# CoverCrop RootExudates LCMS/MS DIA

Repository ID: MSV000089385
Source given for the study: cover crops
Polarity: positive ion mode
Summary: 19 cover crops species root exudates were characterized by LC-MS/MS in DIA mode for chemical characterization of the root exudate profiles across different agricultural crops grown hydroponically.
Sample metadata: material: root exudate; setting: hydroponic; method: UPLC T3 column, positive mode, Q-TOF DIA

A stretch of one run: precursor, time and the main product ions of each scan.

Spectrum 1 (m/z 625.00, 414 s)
peak_mz	abundance
511.159	77
475.099	78
454.120	248
453.117	999
413.124	239
356.085	65
355.082	331
298.044	62
297.040	393
284.238	77
272.238	90
265.108	126
207.066	390
189.056	203
160.076	77
150.028	56
149.024	660
121.029	108

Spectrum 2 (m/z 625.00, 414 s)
peak_mz	abundance
511.158	132
475.099	86
454.120	228
453.116	999
413.124	213
356.086	59
355.082	326
298.043	60
297.040	367
284.238	107
272.238	123
265.108	145
236.144	77
207.066	432
189.056	188
160.076	102
149.024	675
121.029	96

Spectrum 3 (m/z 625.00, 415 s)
peak_mz	abundance
511.158	322
475.098	95
454.120	224
453.116	999
413.123	212
355.082	318
353.230	103
327.143	127
297.040	367
284.238	190
272.238	206
265.108	191
236.144	133
207.066	513
189.056	188
160.076	162
149.024	740
121.029	113

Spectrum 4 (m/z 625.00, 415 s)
peak_mz	abundance
511.158	400
454.120	224
453.116	999
413.124	191
355.082	287
353.230	130
327.142	275
297.040	320
286.253	109
284.238	205
272.238	226
265.108	206
236.144	128
207.066	503
189.055	169
160.076	179
149.024	719
121.029	110

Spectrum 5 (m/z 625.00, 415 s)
peak_mz	abundance
511.158	258
475.098	106
454.119	232
453.116	999
413.123	181
355.081	275
353.229	92
327.142	316
297.040	322
286.253	89
284.238	157
272.238	170
265.108	176
207.066	450
189.055	173
160.076	137
149.024	701
121.029	122

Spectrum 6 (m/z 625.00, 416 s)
peak_mz	abundance
511.158	111
475.098	99
454.119	219
453.116	999
413.123	165
355.082	261
327.142	283
297.040	300
286.253	65
284.238	122
272.238	123
268.207	60
265.108	128
207.066	359
189.055	151
160.076	109
149.024	617
121.029	111

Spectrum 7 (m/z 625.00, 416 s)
peak_mz	abundance
475.098	100
454.119	224
453.116	999
413.124	171
355.082	260
327.142	231
297.040	299
286.253	67
284.238	120
272.237	119
268.206	58
265.107	116
207.066	342
189.055	154
160.076	118
150.028	57
149.024	633
121.029	107

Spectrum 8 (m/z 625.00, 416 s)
peak_mz	abundance
475.098	90
454.119	220
453.116	999
413.124	167
355.082	258
327.142	160
297.040	298
286.253	93
284.238	150
272.238	145
268.206	68
265.108	115
229.047	59
207.066	341
189.055	155
160.076	167
149.024	617
121.029	115

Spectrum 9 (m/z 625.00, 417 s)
peak_mz	abundance
475.098	95
454.120	225
453.116	999
413.124	172
355.082	252
327.142	102
297.040	285
286.253	138
284.238	207
272.238	191
268.207	92
265.107	122
257.108	128
207.066	368
189.055	147
160.076	306
149.024	639
121.029	110

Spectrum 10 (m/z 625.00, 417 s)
peak_mz	abundance
519.174	127
454.119	220
453.116	999
413.124	168
355.082	260
297.040	269
286.254	175
284.238	243
272.238	232
265.107	120
258.113	144
257.107	325
256.100	147
207.066	365
189.056	149
160.076	516
149.024	624
121.029	108

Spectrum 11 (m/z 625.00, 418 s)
peak_mz	abundance
519.175	194
454.119	224
453.116	999
413.124	177
355.082	250
297.040	272
286.253	182
284.238	254
272.238	248
268.206	134
258.113	205
257.107	455
256.100	204
225.197	149
207.066	371
189.055	147
160.076	688
149.024	635

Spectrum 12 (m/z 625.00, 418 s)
peak_mz	abundance
519.175	229
454.119	242
453.116	999
355.082	269
297.040	289
286.253	226
284.237	338
272.238	335
268.206	217
258.114	259
257.107	548
256.099	234
225.197	584
207.065	410
160.076	871
149.024	691
143.118	192
100.112	233
